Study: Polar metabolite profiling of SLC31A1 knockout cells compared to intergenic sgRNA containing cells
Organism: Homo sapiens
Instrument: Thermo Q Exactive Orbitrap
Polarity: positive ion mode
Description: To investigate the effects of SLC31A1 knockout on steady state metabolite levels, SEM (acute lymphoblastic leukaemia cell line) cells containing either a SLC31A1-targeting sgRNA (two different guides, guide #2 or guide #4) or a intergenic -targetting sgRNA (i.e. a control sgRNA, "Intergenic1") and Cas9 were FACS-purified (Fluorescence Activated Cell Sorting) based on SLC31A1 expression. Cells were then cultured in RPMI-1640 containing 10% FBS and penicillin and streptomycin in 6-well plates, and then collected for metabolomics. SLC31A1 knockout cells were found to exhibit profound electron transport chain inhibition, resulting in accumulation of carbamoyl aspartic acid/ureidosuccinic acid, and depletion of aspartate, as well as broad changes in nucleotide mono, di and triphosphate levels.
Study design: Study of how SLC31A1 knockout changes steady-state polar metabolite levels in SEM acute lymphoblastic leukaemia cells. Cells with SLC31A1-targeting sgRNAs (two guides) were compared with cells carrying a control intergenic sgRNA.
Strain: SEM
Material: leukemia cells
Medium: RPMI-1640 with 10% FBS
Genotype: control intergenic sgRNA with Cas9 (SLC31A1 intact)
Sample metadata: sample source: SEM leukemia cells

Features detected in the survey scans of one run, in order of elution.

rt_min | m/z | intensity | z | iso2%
8.42 | 98.984 | 4.0e5 | - | -
8.42 | 265.082 | 2.5e5 | - | -
8.44 | 245.077 | 1.7e6 | - | -
8.44 | 148.060 | 1.1e6 | - | -
8.44 | 300.071 | 1.1e6 | - | -
8.44 | 304.066 | 1.0e6 | - | -
8.44 | 279.118 | 8.2e5 | - | -
8.44 | 374.107 | 8.2e5 | - | -
8.44 | 166.071 | 8.1e5 | - | -
8.44 | 307.113 | 7.7e5 | - | -
8.44 | 281.067 | 7.4e5 | - | -
8.44 | 194.118 | 7.3e5 | - | -
8.44 | 262.049 | 6.2e5 | - | -
8.44 | 297.027 | 5.3e5 | - | -
8.44 | 227.055 | 4.6e5 | - | -
8.44 | 282.060 | 4.4e5 | - | -
8.44 | 119.034 | 4.3e5 | - | -
8.44 | 240.050 | 4.1e5 | - | -
8.44 | 197.056 | 3.9e5 | - | -
8.44 | 389.118 | 3.3e5 | - | -
8.44 | 316.065 | 2.7e5 | - | -
8.46 | 181.061 | 1.7e6 | - | -
8.46 | 303.049 | 1.4e6 | - | -
8.46 | 297.097 | 1.2e6 | - | -
8.46 | 328.103 | 1.1e6 | - | -
8.46 | 183.040 | 1.0e6 | - | -
8.46 | 268.045 | 8.4e5 | - | -
8.46 | 273.080 | 7.6e5 | - | -
8.46 | 333.081 | 6.4e5 | - | -
8.46 | 422.129 | 5.8e5 | - | -
8.46 | 166.061 | 4.4e5 | - | -
8.46 | 147.029 | 4.2e5 | - | -
8.46 | 356.118 | 3.8e5 | - | -
8.46 | 305.001 | 3.6e5 | - | -
8.46 | 319.102 | 3.6e5 | - | -
8.46 | 218.079 | 3.3e5 | - | -
8.46 | 438.123 | 3.1e5 | - | -
8.46 | 226.082 | 2.8e5 | - | -
8.46 | 223.027 | 2.4e5 | - | -
8.48 | 319.005 | 1.7e6 | - | -
8.48 | 275.087 | 1.7e6 | - | -
8.48 | 258.110 | 1.6e6 | - | -
8.48 | 84.044 | 1.6e6 | - | -
8.48 | 125.035 | 1.5e6 | - | -
8.48 | 172.116 | 6.9e5 | - | -
8.48 | 337.019 | 6.7e5 | - | -
8.48 | 296.097 | 6.1e5 | - | -
8.48 | 471.126 | 6.1e5 | - | -
8.48 | 335.108 | 6.1e5 | - | -
8.48 | 360.092 | 5.4e5 | - | -
8.48 | 311.087 | 4.6e5 | - | -
8.48 | 302.052 | 4.1e5 | - | -
8.48 | 402.102 | 3.9e5 | - | -
8.48 | 319.023 | 3.1e5 | - | -
8.49 | 315.080 | 9.4e5 | - | -
8.49 | 226.092 | 7.0e5 | - | -
8.49 | 188.092 | 6.9e5 | - | -
8.49 | 414.102 | 5.0e5 | - | -
8.49 | 400.124 | 4.3e5 | - | -
8.49 | 101.071 | 3.2e5 | - | -
8.49 | 170.081 | 2.8e5 | - | -
8.49 | 432.113 | 2.2e5 | - | -
8.51 | 235.092 | 1.8e6 | - | -
8.51 | 228.086 | 1.5e6 | - | -
8.51 | 301.103 | 9.8e5 | - | -
8.51 | 386.107 | 4.8e5 | - | -
8.51 | 390.102 | 4.1e5 | - | -
8.51 | 195.076 | 3.7e5 | - | -
8.53 | 128.071 | 5.9e5 | - | -
8.55 | 196.073 | 1.9e6 | - | -
8.55 | 299.087 | 1.1e6 | - | -
8.57 | 247.140 | 1.2e6 | - | -
8.57 | 208.060 | 2.7e5 | - | -
8.59 | 234.077 | 1.4e6 | - | -
8.59 | 124.063 | 8.1e5 | - | -
8.59 | 231.047 | 6.3e5 | - | -
8.59 | 246.108 | 6.2e5 | - | -
8.59 | 287.123 | 4.2e5 | - | -
8.59 | 366.139 | 3.8e5 | - | -
8.59 | 249.080 | 3.4e5 | - | -
8.59 | 316.113 | 3.2e5 | - | -
8.59 | 392.287 | 3.2e5 | - | -
8.61 | 220.095 | 1.8e6 | - | -
8.61 | 269.065 | 1.0e6 | - | -
8.61 | 286.055 | 9.4e5 | - | -
8.61 | 321.129 | 9.1e5 | - | -
8.61 | 283.092 | 9.0e5 | - | -
8.61 | 137.071 | 8.3e5 | - | -
8.61 | 342.081 | 5.4e5 | - | -
8.61 | 349.123 | 4.6e5 | - | -
8.61 | 285.071 | 4.1e5 | - | -
8.61 | 224.055 | 4.0e5 | - | -
8.61 | 255.061 | 3.9e5 | - | -
8.61 | 261.072 | 3.8e5 | - | -
8.61 | 308.133 | 3.2e5 | - | -
8.63 | 216.050 | 2.3e6 | - | -
8.63 | 147.040 | 2.1e6 | - | -
8.63 | 228.050 | 2.0e6 | - | -
8.63 | 275.123 | 1.2e6 | - | -
8.63 | 224.076 | 1.2e6 | - | -
